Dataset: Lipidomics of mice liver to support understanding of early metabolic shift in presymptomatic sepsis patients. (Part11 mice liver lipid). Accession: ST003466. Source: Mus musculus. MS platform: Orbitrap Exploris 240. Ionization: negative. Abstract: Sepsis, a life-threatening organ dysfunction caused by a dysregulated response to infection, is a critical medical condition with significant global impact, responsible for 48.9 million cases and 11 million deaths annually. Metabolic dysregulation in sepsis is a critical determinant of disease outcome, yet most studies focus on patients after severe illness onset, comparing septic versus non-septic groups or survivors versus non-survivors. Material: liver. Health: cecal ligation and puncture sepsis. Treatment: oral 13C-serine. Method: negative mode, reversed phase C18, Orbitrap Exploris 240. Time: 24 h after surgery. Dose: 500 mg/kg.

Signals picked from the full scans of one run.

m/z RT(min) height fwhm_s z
219.845 0.54 7.1e5 2 -
221.842 0.54 4.5e5 2 -
255.822 0.54 4.0e5 2 -
207.837 0.54 3.6e5 2 -
298.943 0.57 7.8e6 3 1
242.943 0.57 5.5e5 17 1
248.960 0.57 4.6e5 3 -
569.094 0.59 8.6e5 2 1
311.002 0.63 8.4e5 3 1
357.008 0.65 1.3e6 3 1
223.028 0.65 4.9e5 4 -
281.010 0.66 2.0e6 3 1
291.070 0.67 2.4e7 3 1
453.044 0.67 1.3e6 3 1
425.049 0.67 5.5e5 3 1
461.940 0.67 4.7e5 3 1
385.021 0.70 9.1e5 3 1
300.963 0.71 7.7e5 4 1
288.936 0.73 4.7e5 46 1
223.028 0.74 8.9e6 3 -
239.060 0.74 3.6e6 3 -
383.982 0.74 3.2e6 4 1
405.011 0.74 1.7e6 3 1
321.982 0.74 1.5e6 4 1
224.027 0.74 1.1e6 3 1
327.034 0.74 7.7e5 4 1
225.025 0.74 7.5e5 4 -
400.945 0.74 4.7e5 3 -
433.964 0.74 4.2e5 3 -
398.943 0.74 3.6e5 3 -
355.028 0.75 4.1e7 4 1
373.953 0.75 4.0e6 5 1
532.038 0.75 3.5e6 4 1
503.085 0.75 2.4e6 3 1
202.079 0.75 1.9e6 4 1
399.035 0.75 8.4e5 4 1
203.087 0.75 4.9e5 4 -
423.936 0.75 4.6e5 5 1
371.040 0.75 4.3e5 5 1
240.058 0.75 4.3e5 3 -
396.959 0.76 4.6e5 5 1
423.016 0.76 3.8e5 4 1
363.924 0.78 1.2e6 5 1
401.034 0.82 2.4e6 3 1
317.101 0.84 7.2e5 3 1
429.047 0.87 9.1e6 3 1
447.972 0.87 1.3e6 3 1
458.001 0.87 6.2e5 3 1
437.943 0.87 5.8e5 3 1
388.155 0.89 3.6e5 3 1
415.032 0.91 3.3e6 3 1
209.013 0.91 5.9e5 3 -
433.956 0.92 4.9e5 3 1
612.330 0.98 8.1e6 3 1
680.318 0.98 5.9e5 3 1
742.288 0.98 5.9e5 3 1
489.050 1.02 5.4e5 3 1
524.278 1.03 6.3e6 3 1
592.266 1.03 4.4e5 3 1
654.236 1.03 4.3e5 3 1
588.330 1.04 2.8e6 4 1
505.045 1.04 4.7e5 5 1
503.066 1.06 9.3e6 3 1
564.330 1.06 5.8e6 3 1
511.962 1.06 5.8e5 3 1
553.048 1.06 3.7e5 3 1
521.991 1.07 1.4e6 3 1
489.014 1.07 1.1e6 3 1
532.019 1.07 9.0e5 3 1
202.079 1.07 8.0e5 15 -
632.318 1.07 3.8e5 3 1
694.288 1.07 3.7e5 3 1
500.278 1.08 2.2e6 3 1
476.278 1.12 6.2e5 3 1
489.050 1.25 8.9e5 3 1
540.330 1.34 1.5e7 3 1
206.973 1.34 5.0e6 15 1
210.950 1.34 1.9e6 70 -
503.066 1.34 1.4e6 5 1
608.318 1.34 9.7e5 3 1
493.242 1.34 8.9e5 7 1
670.288 1.34 8.8e5 4 1
417.135 1.34 6.9e5 3 1
299.002 1.34 5.4e5 17 1
341.049 1.34 5.2e5 67 1
480.309 1.34 4.3e5 3 1
738.276 1.34 4.2e5 4 1
256.955 1.35 1.5e6 79 -
221.025 1.35 6.5e5 11 -
563.033 1.37 3.8e5 3 1
452.278 1.40 5.2e6 4 1
573.390 1.40 1.3e6 4 1
606.038 1.40 1.1e6 3 1
577.085 1.41 1.8e7 4 1
596.009 1.41 2.3e6 4 1
566.346 1.41 1.7e6 4 1
585.981 1.41 1.4e6 4 1
202.079 1.41 9.2e5 4 -
223.028 1.41 6.9e5 4 -
627.067 1.41 6.6e5 3 1
